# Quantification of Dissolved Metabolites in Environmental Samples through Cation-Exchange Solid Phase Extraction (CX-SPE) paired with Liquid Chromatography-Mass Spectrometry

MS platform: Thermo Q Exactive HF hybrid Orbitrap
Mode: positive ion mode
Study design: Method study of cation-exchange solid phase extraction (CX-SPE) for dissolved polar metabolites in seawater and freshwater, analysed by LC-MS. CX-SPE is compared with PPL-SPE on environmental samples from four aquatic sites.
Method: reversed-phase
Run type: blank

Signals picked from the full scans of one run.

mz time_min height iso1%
325.034 1.01 1.3e5 -
124.040 1.01 1.2e5 -
456.074 1.01 1.1e5 -
222.516 1.01 1.1e5 -
400.038 1.01 9.2e4 -
231.105 1.01 8.3e4 -
311.493 1.01 7.7e4 -
183.988 1.01 7.0e4 -
314.949 1.01 6.9e4 -
281.974 1.02 2.4e5 -
505.950 1.02 1.4e5 -
342.944 1.02 1.2e5 -
516.967 1.02 1.1e5 -
542.022 1.02 9.7e4 -
477.979 1.02 9.2e4 -
179.082 1.02 7.5e4 -
224.493 1.02 6.6e4 -
369.007 1.02 4.7e5 15
317.996 1.02 4.6e5 12
246.965 1.02 4.3e5 -
127.087 1.02 3.5e5 -
307.023 1.02 2.5e5 -
122.547 1.02 2.2e5 -
329.018 1.02 1.8e5 -
93.045 1.02 1.6e5 -
154.086 1.02 1.5e5 -
302.488 1.02 1.4e5 -
355.976 1.02 1.3e5 -
209.043 1.02 1.2e5 -
396.968 1.02 1.0e5 -
678.988 1.02 9.8e4 -
326.994 1.02 9.5e4 -
349.962 1.02 9.4e4 -
287.992 1.02 8.5e4 -
294.980 1.02 7.5e4 -
376.004 1.02 7.0e4 -
146.118 1.02 6.9e4 -
245.007 1.02 6.8e4 -
140.021 1.02 6.6e4 -
250.108 1.03 1.8e5 -
127.075 1.03 1.6e5 -
380.000 1.03 1.6e5 -
495.057 1.03 1.5e5 -
348.050 1.03 1.3e5 -
228.105 1.03 1.1e5 -
452.959 1.03 9.5e4 -
221.092 1.03 7.9e4 -
110.097 1.03 7.3e4 -
536.084 1.03 7.1e4 -
315.957 1.03 6.8e4 -
238.107 1.03 2.1e5 -
444.003 1.03 1.1e5 -
332.002 1.03 9.8e4 -
383.971 1.03 8.0e4 -
343.007 1.03 7.4e4 -
228.123 1.03 7.3e4 -
101.060 1.04 5.0e5 -
313.991 1.04 2.0e5 -
439.048 1.04 1.4e5 -
250.144 1.04 1.3e5 -
524.995 1.04 1.2e5 -
220.027 1.04 1.1e5 -
502.991 1.04 9.1e4 -
340.974 1.04 7.7e4 -
141.034 1.04 3.3e5 -
237.054 1.04 1.3e5 -
154.123 1.04 1.1e5 -
137.071 1.05 2.7e5 -
194.045 1.05 1.4e5 -
141.055 1.05 1.0e5 -
99.014 1.05 8.9e4 -
346.968 1.05 6.8e4 -
398.022 1.05 2.5e5 -
113.024 1.05 2.0e5 -
154.050 1.05 1.9e5 -
223.097 1.05 1.4e5 -
116.529 1.05 1.3e5 -
107.523 1.05 1.1e5 -
191.023 1.05 9.8e4 -
205.059 1.05 6.6e4 -
124.076 1.06 4.1e5 -
196.028 1.06 3.2e5 -
128.036 1.06 1.9e5 -
119.031 1.06 1.5e5 -
173.012 1.06 1.5e5 -
232.154 1.06 7.8e4 -
187.094 1.06 1.5e5 -
137.045 1.06 1.1e5 -
141.066 1.06 1.1e5 -
133.086 1.07 3.1e5 -
177.112 1.07 1.5e5 -
233.079 1.07 1.5e5 -
258.080 1.07 1.2e5 -
169.068 1.07 1.0e5 -
127.075 1.07 9.5e4 -
137.552 1.07 8.0e4 -
156.066 1.07 7.4e4 -
165.112 1.07 6.8e4 -
412.043 1.07 4.2e5 19
115.076 1.07 2.7e5 -
